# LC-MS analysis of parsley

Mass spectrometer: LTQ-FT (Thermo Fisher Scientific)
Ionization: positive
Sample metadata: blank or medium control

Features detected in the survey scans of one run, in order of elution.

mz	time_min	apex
577.3663	48.59	1.7e4
599.3792	48.87	2.3e4
621.3923	49.22	1.8e4
418.2223	72.23	2.2e4
614.3325	72.26	1.8e4
410.1654	72.30	1.9e4
425.1359	72.36	3.5e4
432.2379	72.36	2.4e4
614.3224	72.39	2.0e4
267.1225	72.39	1.8e4
552.8918	72.39	1.8e4
691.1095	72.39	1.7e4
387.1798	72.42	4.2e5
790.3783	72.42	3.6e5
404.2064	72.42	2.4e5
409.1619	72.42	7.1e4
811.3091	72.42	4.5e4
795.3344	72.46	5.7e4
691.0999	72.53	1.7e4
249.2060	72.56	2.6e4
271.1878	72.63	2.4e4
639.2583	72.73	1.6e4
253.0823	72.76	1.8e4
483.7221	72.93	2.8e4
614.3133	72.96	9.4e4
552.8810	72.96	8.8e4
394.9187	72.96	4.1e4
254.0855	72.96	2.4e4
614.2960	73.00	8.5e4
691.0877	73.00	7.8e4
552.8669	73.00	7.2e4
789.8060	73.00	4.8e4
502.6084	73.00	4.7e4
394.9081	73.00	3.2e4
848.1393	73.00	2.2e4
368.5755	73.00	1.8e4
254.0856	73.06	3.4e4
611.6044	73.06	2.1e4
552.8886	73.09	1.4e5
502.6274	73.09	9.0e4
253.0886	73.09	8.5e4
789.8280	73.09	8.4e4
1127.6388	73.09	6.7e4
613.6920	73.09	6.6e4
253.0792	73.09	6.1e4
394.9245	73.09	5.5e4
845.0785	73.09	5.3e4
425.3025	73.09	4.7e4
480.4916	73.09	4.5e4
368.5963	73.09	4.4e4
560.7584	73.09	4.3e4
460.7370	73.09	4.1e4
368.5924	73.09	3.6e4
1118.8697	73.09	3.0e4
841.1252	73.09	2.9e4
520.9671	73.09	2.5e4
750.9886	73.09	2.4e4
749.4231	73.09	2.2e4
964.8264	73.12	1.5e5
962.2452	73.12	1.3e5
967.4214	73.12	1.2e5
516.9732	73.12	1.2e5
650.6783	73.12	1.1e5
614.3067	73.12	9.9e4
675.7509	73.12	8.6e4
563.8353	73.12	7.4e4
460.7450	73.12	5.9e4
1122.3598	73.12	5.7e4
450.5057	73.12	5.0e4
751.7732	73.12	4.9e4
516.2312	73.12	4.8e4
776.2131	73.12	4.1e4
674.4835	73.12	4.0e4
564.7206	73.12	4.0e4
960.9597	73.12	3.7e4
605.0887	73.12	3.5e4
517.3448	73.12	3.5e4
449.9422	73.12	3.4e4
368.5872	73.12	3.0e4
691.0732	73.12	2.9e4
564.2778	73.12	2.8e4
745.5401	73.12	2.8e4
254.0925	73.12	2.1e4
521.2195	73.12	1.9e4
849.0686	73.12	1.8e4
691.1135	73.15	1.5e5
502.6353	73.15	1.1e5
394.9295	73.15	7.1e4
610.5665	73.15	6.5e4
483.7226	73.15	5.9e4
425.3087	73.15	5.6e4
368.6014	73.15	5.6e4
482.1017	73.15	4.9e4
847.1376	73.15	4.7e4
561.6340	73.15	3.9e4
480.8125	73.15	3.2e4
670.7104	73.15	2.9e4
451.0708	73.15	2.9e4
857.1612	73.15	2.8e4
450.7880	73.15	2.6e4
448.2597	73.15	2.6e4
849.1328	73.15	1.9e4
650.0866	73.15	1.9e4
856.1617	73.15	1.9e4
253.0856	73.18	6.8e6
505.1640	73.18	4.1e5
614.3282	73.18	1.9e5
552.8985	73.18	1.7e5
562.9527	73.18	1.4e5
562.0729	73.18	1.2e5
561.1958	73.18	1.1e5
560.3215	73.18	9.6e4
748.6433	73.18	8.7e4
1120.6118	73.18	8.3e4
524.1371	73.18	8.3e4
518.8377	73.18	6.8e4
460.7535	73.18	6.5e4
518.0903	73.18	6.0e4
671.9634	73.18	5.6e4
519.5874	73.18	5.4e4
483.0730	73.18	5.3e4
520.3390	73.18	4.5e4
842.1101	73.18	3.0e4
522.2278	73.18	2.3e4
220.2651	73.18	2.2e4
253.0825	73.21	2.7e5
519.2122	73.21	1.5e5
517.7174	73.21	1.5e5
843.0973	73.21	1.2e5
750.2051	73.21	1.2e5
614.7409	73.21	1.1e5
959.6775	73.21	9.8e4
677.0230	73.21	9.5e4
747.0884	73.21	9.2e4
518.4637	73.21	9.2e4
612.6467	73.21	8.8e4
673.2212	73.21	8.7e4
1124.1139	73.21	8.6e4
481.1343	73.21	7.5e4
502.6411	73.21	6.8e4
839.1628	73.21	6.4e4
846.0727	73.21	6.1e4
552.9232	73.21	5.7e4
966.1226	73.21	5.7e4
532.6254	73.21	5.3e4
481.7788	73.21	4.8e4
562.5124	73.21	4.3e4
480.1707	73.21	3.9e4
1129.4091	73.21	3.6e4
449.3800	73.21	2.8e4
517.5932	73.21	2.7e4
450.2239	73.21	2.6e4
614.3640	73.21	2.6e4
517.4689	73.21	2.6e4
527.0724	73.21	2.5e4
505.1539	73.21	2.4e4
516.7257	73.21	2.3e4
614.3530	73.24	1.7e5
552.9175	73.24	1.6e5
691.1430	73.24	1.5e5
650.1767	73.24	1.4e5
394.9445	73.24	7.1e4
847.0687	73.24	6.8e4
520.7157	73.24	5.1e4
479.8506	73.24	4.7e4
615.7935	73.24	4.6e4
532.1235	73.24	4.6e4
559.4502	73.24	4.1e4
840.1433	73.24	3.7e4
519.9629	73.24	3.5e4
957.1243	73.24	3.5e4
448.5395	73.24	3.0e4
559.8855	73.24	2.8e4
614.3870	73.24	2.5e4
501.0140	73.24	2.5e4
857.1690	73.24	1.8e4
614.3433	73.27	1.6e5
552.9090	73.27	1.4e5
691.1284	73.27	1.4e5
789.8583	73.27	7.2e4
1343.8799	73.27	5.0e4
1348.9166	73.27	4.8e4
1353.9986	73.27	4.8e4
963.5340	73.27	3.9e4
776.2164	73.27	3.5e4
558.5812	73.27	2.4e4
614.3085	73.31	1.1e5
552.8788	73.31	9.5e4
502.6202	73.31	6.7e4
595.0599	73.31	5.3e4
1125.8734	73.31	5.0e4
394.9151	73.31	3.9e4
425.2963	73.31	3.7e4
525.1405	73.31	2.8e4
327.6171	73.31	2.2e4
614.3158	73.34	1.1e5
552.8875	73.34	9.4e4
691.1010	73.34	9.1e4
1382.1561	73.34	5.2e4
691.0890	73.37	4.3e4
